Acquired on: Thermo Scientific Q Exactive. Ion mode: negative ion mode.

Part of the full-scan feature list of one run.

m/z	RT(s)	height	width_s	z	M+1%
585.040	863	2.8e5	12	-	-
754.945	863	2.7e5	14	-	-
692.889	863	2.4e5	13	-	-
336.887	863	2.3e5	10	-	-
686.881	863	2.0e5	9	-	-
280.921	863	1.8e5	13	-	-
655.063	863	1.5e5	7	-	-
209.004	864	9.2e5	64	-	-
774.892	864	5.9e5	9	-	-
591.949	864	5.9e5	15	2	76
238.910	864	5.6e5	10	-	-
834.913	864	5.1e5	7	-	-
730.928	864	4.7e5	16	-	-
220.899	864	4.3e5	11	-	-
521.969	864	3.9e5	16	-	-
509.947	864	3.9e5	12	-	-
856.895	864	3.5e5	12	-	-
640.937	864	3.4e5	8	-	-
157.011	864	2.8e5	18	-	-
735.939	864	2.7e5	9	-	-
480.968	864	2.7e5	13	-	-
418.890	864	2.7e5	9	-	-
730.845	864	2.5e5	9	-	-
80.963	864	2.5e5	10	-	-
462.853	864	2.4e5	7	-	-
386.942	866	6.9e5	13	-	-
96.999	866	6.4e5	10	-	-
648.925	866	5.8e5	16	-	-
662.962	866	5.7e5	20	-	-
509.989	866	5.7e5	13	-	-
703.963	866	4.2e5	8	-	-
160.962	866	4.1e5	13	-	-
522.875	866	4.0e5	9	-	-
651.930	866	3.5e5	8	-	-
837.959	866	3.5e5	12	-	-
684.488	866	3.1e5	11	2	89
592.493	866	3.1e5	25	-	-
734.962	866	3.0e5	13	-	-
790.948	866	3.0e5	16	-	-
591.452	866	3.0e5	8	-	-
722.941	866	2.9e5	8	-	-
795.961	866	2.8e5	13	-	-
797.458	866	2.7e5	7	-	-
74.024	866	1.5e5	9	-	-
938.977	866	1.3e5	12	-	-
916.915	866	1.2e5	11	-	-
471.008	866	1.1e5	18	-	-
673.952	867	8.9e5	11	-	-
562.971	867	7.8e5	17	-	-
569.927	867	5.5e5	9	-	-
755.956	867	5.4e5	16	2	63
198.918	867	4.9e5	13	-	-
561.483	867	3.9e5	11	-	-
643.486	867	3.8e5	8	-	-
622.462	867	3.4e5	9	-	-
894.932	867	3.2e5	6	-	-
487.923	867	2.8e5	5	-	-
488.984	867	2.4e5	22	-	-
670.949	867	1.7e5	19	-	-
364.739	867	1.6e5	18	-	-
365.185	867	1.6e5	15	-	-
763.983	867	1.4e5	13	-	-
715.994	867	1.2e5	17	-	-
280.978	868	7.8e5	55	-	-
895.017	868	6.8e5	28	-	-
448.968	868	5.4e5	14	-	-
633.956	868	4.8e5	9	-	-
570.986	868	4.4e5	8	-	-
581.460	868	4.2e5	15	-	-
812.931	868	4.0e5	14	-	-
604.474	868	3.5e5	13	-	-
931.941	868	3.4e5	7	-	-
506.986	868	3.3e5	17	-	-
816.964	868	3.3e5	12	-	-
652.960	868	3.0e5	19	-	-
715.454	868	1.6e5	8	-	-
961.964	868	1.6e5	28	-	-
362.981	870	8.6e5	52	-	-
444.984	870	5.7e5	29	-	-
424.982	870	5.0e5	17	-	-
708.946	870	4.9e5	19	-	-
809.481	870	4.1e5	9	-	-
891.482	870	2.5e5	13	-	-
674.455	870	1.5e5	8	-	-
976.936	870	1.3e5	18	-	-
611.973	871	9.5e5	20	1	28
849.981	871	6.9e5	28	-	-
931.982	871	5.2e5	35	-	-
645.475	871	4.6e5	25	-	-
96.939	871	4.6e5	8	-	-
820.961	871	3.3e5	26	-	-
429.024	871	3.0e5	8	-	-
551.492	871	2.9e5	4	-	-
526.925	871	2.7e5	8	-	-
632.531	871	2.2e5	12	-	-
318.068	871	1.4e5	7	-	-
767.979	872	9.1e5	29	2	58
568.009	872	7.2e5	34	-	-
856.977	872	5.0e5	22	-	-
779.960	872	3.5e5	12	-	-
529.985	872	2.9e5	24	-	-
212.090	872	1.7e5	29	-	-
551.451	874	4.3e5	18	-	-
614.985	874	3.7e5	12	-	-
861.962	874	2.9e5	16	-	-
705.977	874	2.7e5	13	-	-
582.979	874	1.3e5	9	-	-
797.960	875	5.3e5	17	-	-
411.991	875	4.3e5	30	-	-
727.478	875	4.3e5	10	-	-
128.004	875	3.8e5	26	-	-
550.610	875	3.8e5	12	-	-
651.009	875	3.6e5	7	-	-
645.976	875	1.7e5	5	-	-
305.853	875	1.2e5	12	-	-
756.499	876	6.7e5	9	-	-
686.478	876	6.3e5	11	-	-
890.981	876	5.4e5	16	-	-
798.003	876	3.5e5	15	-	-
444.041	876	3.1e5	9	-	-
738.961	876	2.6e5	22	-	-
387.787	876	2.0e5	20	-	-
910.991	876	1.6e5	10	-	-
714.433	876	1.2e5	10	-	-
591.991	877	8.1e5	29	-	-
570.092	877	6.0e5	6	-	-
468.697	877	5.9e5	13	-	-
920.084	877	5.5e5	9	-	-
488.088	877	4.0e5	8	-	-
140.009	877	3.9e5	11	-	-
977.019	877	3.2e5	28	-	-
709.979	877	3.0e5	12	-	-
548.027	877	1.6e5	6	-	-
196.994	877	1.2e5	11	-	-
494.994	877	1.1e5	14	-	-
510.024	879	7.2e5	49	-	-
144.024	879	5.1e5	44	-	-
887.029	879	3.1e5	17	-	-
846.030	879	3.0e5	12	-	-
466.022	879	2.9e5	5	-	-
521.969	879	1.6e5	16	-	-
197.049	879	1.3e5	17	-	-
122.985	880	6.6e5	9	-	-
155.032	880	3.0e5	41	-	-
652.011	880	1.3e5	13	-	-
390.034	881	7.9e5	35	-	-
879.002	881	7.7e5	31	-	-
633.540	881	3.5e5	8	-	-
928.031	881	2.9e5	8	-	-
735.006	881	1.6e5	27	-	-
969.033	881	1.3e5	19	-	-
468.708	883	8.4e5	24	-	-
899.011	883	1.5e5	9	-	-
781.003	883	1.5e5	28	-	-
129.092	883	1.2e5	15	-	-
390.000	885	4.4e5	13	-	-
526.987	885	4.0e5	11	-	-
633.495	885	3.6e5	9	-	-
673.027	885	3.1e5	23	-	-
306.198	885	2.3e5	42	-	-
987.010	885	1.7e5	8	-	-
472.004	885	1.4e5	16	-	-
821.465	885	1.1e5	8	-	-
455.013	887	8.8e5	48	-	-
674.496	887	4.7e5	20	-	-
879.503	887	4.2e5	22	-	-
926.966	887	3.7e5	23	-	-
727.477	887	3.5e5	9	-	-
844.963	887	2.8e5	33	-	-
733.013	887	2.7e5	16	-	-
537.016	888	8.3e5	42	-	-
82.003	888	5.6e5	44	-	-
171.139	888	3.0e5	5	-	-
837.960	888	2.9e5	9	-	-
149.055	888	2.8e5	9	-	-
292.003	888	2.5e5	39	-	-
74.024	888	1.1e5	12	-	-
575.996	889	9.6e5	50	1	29
838.501	889	6.4e5	12	-	-
797.501	889	6.1e5	37	-	-
850.484	889	3.3e5	16	-	-
468.696	891	8.4e5	11	-	-
141.965	891	5.7e5	14	-	-
750.978	891	3.4e5	7	-	-
608.989	891	3.0e5	19	-	-
741.005	892	4.0e5	7	-	-
961.004	892	3.2e5	17	-	-
974.028	892	3.0e5	15	-	-
209.999	892	2.6e5	30	-	-
808.979	893	8.4e5	41	-	-
143.023	895	8.6e5	61	-	-
533.991	895	5.6e5	15	-	-
633.543	895	4.8e5	11	-	-
851.026	895	4.7e5	12	-	-
800.048	895	3.2e5	21	-	-
703.513	896	2.9e5	19	-	-
551.447	897	7.4e5	15	-	-
308.031	897	5.9e5	18	-	-
715.651	897	3.6e5	13	-	-
902.961	897	2.1e5	13	-	-
699.000	897	1.9e5	17	-	-
504.996	897	1.4e5	12	-	-
113.993	897	1.3e5	9	-	-
577.548	897	1.3e5	21	-	-
821.503	899	4.7e5	12	-	-
388.274	899	1.5e5	36	-	-
715.539	900	9.7e5	27	-	-
944.005	900	6.2e5	7	-	-
657.497	900	5.9e5	17	-	-
563.012	900	4.4e5	10	-	-
115.076	900	4.3e5	4	-	-
780.502	901	5.8e5	30	-	-
662.009	901	5.8e5	11	-	-
785.515	901	4.9e5	11	-	-
921.548	901	3.3e5	5	-	-
226.027	901	3.0e5	4	-	-
347.020	901	1.5e5	14	-	-
727.483	901	1.4e5	9	-	-
223.916	901	1.3e5	10	-	-
932.526	901	9.6e5	23	-	-
550.615	901	7.6e5	3	-	-
769.022	901	7.5e5	3	-	-
698.499	901	7.0e5	19	-	-
632.528	901	4.7e5	9	-	-
714.425	901	3.3e5	7	-	-
120.020	901	3.1e5	11	-	-
891.484	901	2.7e5	22	-	-
783.025	901	1.7e5	10	-	-
715.664	901	1.5e5	2	-	-
973.528	902	7.2e5	20	-	-
744.013	902	7.1e5	23	2	56
739.500	902	6.3e5	3	-	-
862.504	902	5.8e5	13	-	-
750.978	902	3.8e5	3	-	-
127.076	902	4.4e5	4	-	-
908.019	902	6.8e5	2	-	-
687.020	902	6.2e5	3	-	-
867.017	902	5.7e5	8	2	73
701.022	902	4.0e5	20	-	-
944.508	902	3.5e5	7	-	-
209.999	902	1.6e5	3	-	-
85.595	902	1.2e5	21	-	-
839.045	903	8.8e5	16	-	-
718.045	903	6.0e5	6	-	-
974.028	903	2.9e5	5	-	-
390.294	903	2.8e5	2	-	-
472.003	903	1.4e5	3	-	-
756.498	903	5.8e5	2	-	-
892.026	903	6.0e5	5	-	-
908.518	903	3.7e5	6	-	-
798.546	903	3.0e5	2	-	-
504.995	903	1.5e5	1	-	-
554.016	903	1.4e5	2	-	-
124.001	904	6.7e5	53	-	-
779.962	904	1.5e5	3	-	-
839.005	904	1.4e5	3	-	-
82.003	904	6.2e5	4	-	-
662.009	904	5.7e5	2	-	-
636.043	904	5.6e5	10	-	-
949.019	904	4.4e5	2	-	-
715.646	904	3.3e5	2	-	-
703.012	904	8.7e5	2	-	-
554.039	904	6.6e5	23	-	-
674.539	904	5.9e5	2	-	-
604.516	904	4.6e5	4	-	-
805.028	904	3.3e5	6	-	-
879.962	904	3.3e5	2	-	-
691.186	904	3.1e5	5	-	-
902.960	904	2.2e5	2	-	-
850.485	904	2.1e5	4	-	-
733.012	904	1.9e5	6	-	-
97.026	904	1.6e5	59	-	-
101.024	904	1.2e5	4	-	-
961.005	905	4.3e5	3	2	59
826.516	905	4.0e5	4	-	-
797.961	905	3.4e5	2	-	-
374.004	905	2.3e5	9	-	-
785.014	905	7.6e5	10	-	-
920.000	905	6.4e5	5	2	75
619.019	905	5.1e5	4	-	-
851.025	905	5.0e5	5	-	-
616.496	905	5.0e5	2	-	-
963.050	905	4.8e5	5	-	-
897.499	905	4.6e5	32	-	-
905.010	905	3.3e5	3	-	-
977.020	905	2.6e5	4	-	-
949.519	905	1.3e5	3	-	-
715.496	905	7.6e5	2	-	-
550.616	905	7.5e5	2	-	-
632.523	905	4.2e5	2	-	-
621.007	905	3.9e5	3	-	-
714.426	905	1.8e5	2	-	-
645.475	905	1.6e5	2	-	-
282.975	905	1.6e5	4	-	-
826.016	906	6.8e5	3	-	-
810.024	906	6.6e5	2	-	-
718.046	906	4.9e5	2	-	-
969.032	906	3.9e5	2	-	-
614.986	906	3.7e5	2	-	-
608.990	906	1.4e5	2	-	-
113.993	906	1.2e5	7	-	-
813.015	906	8.9e5	9	-	-
141.965	906	5.7e5	6	-	-
633.535	906	4.6e5	2	-	-
903.505	906	3.8e5	2	-	-
823.007	906	3.6e5	8	-	-
659.000	906	3.5e5	8	-	-
576.998	906	3.4e5	2	-	-
129.092	906	1.5e5	5	-	-
592.492	906	1.1e5	2	-	-
895.017	906	6.0e5	3	-	-
650.012	906	4.8e5	5	1	30
764.026	906	3.5e5	2	-	-
487.001	906	3.0e5	2	-	-
899.010	906	2.8e5	3	-	-
486.006	907	5.5e5	3	-	-
551.438	907	4.7e5	2	-	-
534.493	907	3.1e5	3	-	-
846.029	907	2.9e5	6	-	-
686.477	907	2.5e5	3	-	-
305.854	907	2.2e5	2	-	-
703.513	907	1.6e5	3	-	-
616.997	907	1.1e5	6	-	-
632.951	907	9.0e5	6	-	-
469.348	907	8.4e5	3	-	-
739.500	907	5.6e5	4	-	-
144.024	907	5.3e5	6	-	-
404.998	907	4.0e5	2	-	-
509.988	907	3.7e5	2	-	-
322.000	907	4.0e5	4	-	-
768.479	907	3.5e5	3	-	-
732.015	907	3.4e5	3	-	-
928.031	907	2.6e5	2	-	-
322.995	907	2.5e5	4	-	-
836.978	907	2.5e5	5	-	-
657.497	908	6.1e5	3	-	-
568.009	908	5.9e5	5	-	-
856.975	908	2.7e5	6	-	-
411.991	908	5.6e5	13	-	-
124.001	908	5.5e5	10	-	-
196.994	908	3.5e5	3	-	-
592.028	908	3.2e5	6	-	-
860.994	908	2.7e5	4	-	-
632.533	908	2.6e5	1	-	-
668.977	908	3.5e5	5	-	-
699.000	908	2.3e5	3	-	-
809.485	908	1.5e5	2	-	-
873.982	908	1.3e5	5	-	-
374.004	908	1.1e5	5	-	-
238.994	909	9.8e5	10	-	-
404.003	909	4.7e5	6	-	-
735.006	909	2.3e5	2	-	-
918.981	909	1.9e5	5	-	-
387.263	909	9.1e5	3	-	-
575.494	909	3.9e5	3	-	-
672.969	909	3.8e5	4	-	-
570.986	909	2.6e5	3	-	-
553.988	909	2.5e5	2	-	-
694.003	909	1.3e5	3	-	-
157.011	909	1.2e5	8	-	-
533.991	909	7.4e5	5	-	-
635.014	909	5.2e5	43	-	-
447.966	909	4.5e5	6	-	-
562.971	909	4.2e5	3	-	-
778.991	909	4.0e5	4	-	-
313.104	909	3.4e5	5	-	-
832.981	909	3.4e5	2	-	-
754.973	909	3.3e5	5	-	-
750.979	909	3.2e5	2	-	-
307.997	909	3.1e5	2	-	-
797.959	909	2.3e5	4	-	-
569.005	909	2.2e5	4	-	-
604.474	909	2.1e5	5	-	-
92.034	909	1.1e5	4	-	-
417.322	909	6.8e5	23	-	-
696.989	909	5.8e5	7	-	-
82.003	909	5.3e5	3	-	-
468.710	909	3.9e5	2	-	-
791.980	909	3.7e5	2	2	63
623.969	909	2.3e5	3	-	-
412.992	909	2.0e5	3	-	-
511.026	909	1.7e5	4	-	-
926.965	910	4.9e5	5	-	-
709.978	910	4.8e5	3	-	-
762.960	910	3.3e5	5	-	-
158.989	910	3.2e5	50	-	-
534.493	910	2.2e5	2	-	-
471.008	910	1.2e5	5	-	-
493.994	910	5.3e5	9	1	32
627.975	910	4.3e5	4	2	39
680.957	910	3.7e5	6	-	-
594.989	910	2.9e5	3	-	-
586.974	910	2.9e5	3	-	-
428.067	910	2.0e5	2	-	-
645.474	910	2.0e5	1	-	-
521.969	910	2.0e5	6	-	-
710.480	910	1.8e5	2	-	-
754.944	910	1.7e5	3	-	-
844.962	910	4.0e5	2	-	-
544.940	910	1.7e5	2	-	-
